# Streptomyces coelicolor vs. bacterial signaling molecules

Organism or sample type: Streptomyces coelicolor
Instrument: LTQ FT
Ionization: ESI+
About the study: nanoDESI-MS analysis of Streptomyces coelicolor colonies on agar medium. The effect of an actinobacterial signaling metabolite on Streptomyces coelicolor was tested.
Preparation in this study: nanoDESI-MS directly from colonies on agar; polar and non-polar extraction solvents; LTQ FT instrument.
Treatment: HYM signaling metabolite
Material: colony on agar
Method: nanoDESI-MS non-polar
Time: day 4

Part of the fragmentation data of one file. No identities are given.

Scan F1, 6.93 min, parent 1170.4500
- 1024.498 (18)
- 1025.385 (8)
- 1026.391 (14)
- 1027.329 (6)
- 1050.484 (74)
- 1051.442 (55)
- 1052.466 (100)
- 1053.448 (23)
- 1112.408 (8)
- 1131.472 (11)
- 1133.317 (10)
- 1151.412 (5)
- 1152.396 (17)
- 1153.479 (10)

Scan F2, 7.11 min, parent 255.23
- 122.910 (5)
- 194.014 (86)
- 194.997 (100)
- 196.075 (11)
- 197.062 (2)
- 212.109 (5)
- 220.051 (5)
- 236.079 (3)
- 237.041 (77)
- 238.010 (12)
- 239.071 (3)

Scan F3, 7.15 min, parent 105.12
- 57.935 (9)
- 60.918 (4)
- 86.863 (100)
- 87.919 (9)

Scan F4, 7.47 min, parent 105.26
- 57.976 (4)
- 59.899 (100)
- 60.904 (3)
- 85.964 (10)
- 86.937 (23)
- 87.886 (13)

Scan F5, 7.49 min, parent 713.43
- 319.180 (100)
- 395.355 (86)
- 396.383 (16)
- 401.228 (69)
- 402.270 (15)
- 513.388 (73)
- 514.429 (15)
- 595.334 (77)
- 596.356 (28)
- 669.374 (59)
- 670.391 (24)
- 671.387 (30)
- 694.359 (16)
- 695.409 (16)

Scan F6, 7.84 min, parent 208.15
- 83.978 (3)
- 122.868 (2)
- 125.015 (7)
- 137.028 (4)
- 140.072 (23)
- 153.107 (3)
- 164.021 (3)
- 166.009 (6)
- 179.129 (2)
- 181.012 (23)
- 189.043 (8)
- 189.884 (100)
- 190.966 (23)
- 192.079 (15)

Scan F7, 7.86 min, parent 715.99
- 319.223 (100)
- 320.278 (17)
- 397.256 (84)
- 398.329 (15)
- 401.223 (53)
- 402.246 (10)
- 515.364 (50)
- 516.428 (11)
- 519.348 (11)
- 596.346 (14)
- 597.374 (72)
- 598.348 (20)
- 671.371 (13)
- 673.377 (11)

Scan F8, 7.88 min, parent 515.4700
- 183.144 (5)
- 201.145 (40)
- 314.382 (7)
- 315.344 (70)
- 316.324 (8)
- 396.202 (13)
- 397.203 (100)
- 398.243 (13)
- 497.684 (2)

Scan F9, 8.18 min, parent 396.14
- 174.982 (4)
- 233.256 (4)
- 238.121 (14)
- 239.055 (25)
- 240.063 (13)
- 248.006 (8)
- 252.068 (8)
- 253.087 (20)
- 254.156 (8)
- 363.316 (9)
- 378.283 (15)
- 379.327 (9)
- 380.243 (100)
- 381.242 (13)

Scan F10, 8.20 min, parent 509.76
- 208.969 (4)
- 311.143 (4)
- 329.040 (65)
- 330.171 (7)
- 363.080 (3)
- 364.183 (12)
- 392.258 (100)
- 393.365 (14)
- 445.275 (6)
- 475.161 (72)
- 476.244 (13)
- 490.280 (3)
- 491.107 (38)
- 492.186 (12)

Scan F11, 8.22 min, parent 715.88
- 319.237 (100)
- 320.250 (12)
- 397.207 (84)
- 398.340 (8)
- 401.261 (69)
- 402.327 (12)
- 514.376 (9)
- 515.418 (65)
- 516.418 (10)
- 519.379 (8)
- 596.352 (17)
- 597.340 (78)
- 598.432 (11)
- 671.281 (18)

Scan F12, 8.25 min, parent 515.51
- 201.221 (25)
- 298.273 (3)
- 315.376 (53)
- 397.256 (100)
- 398.324 (21)
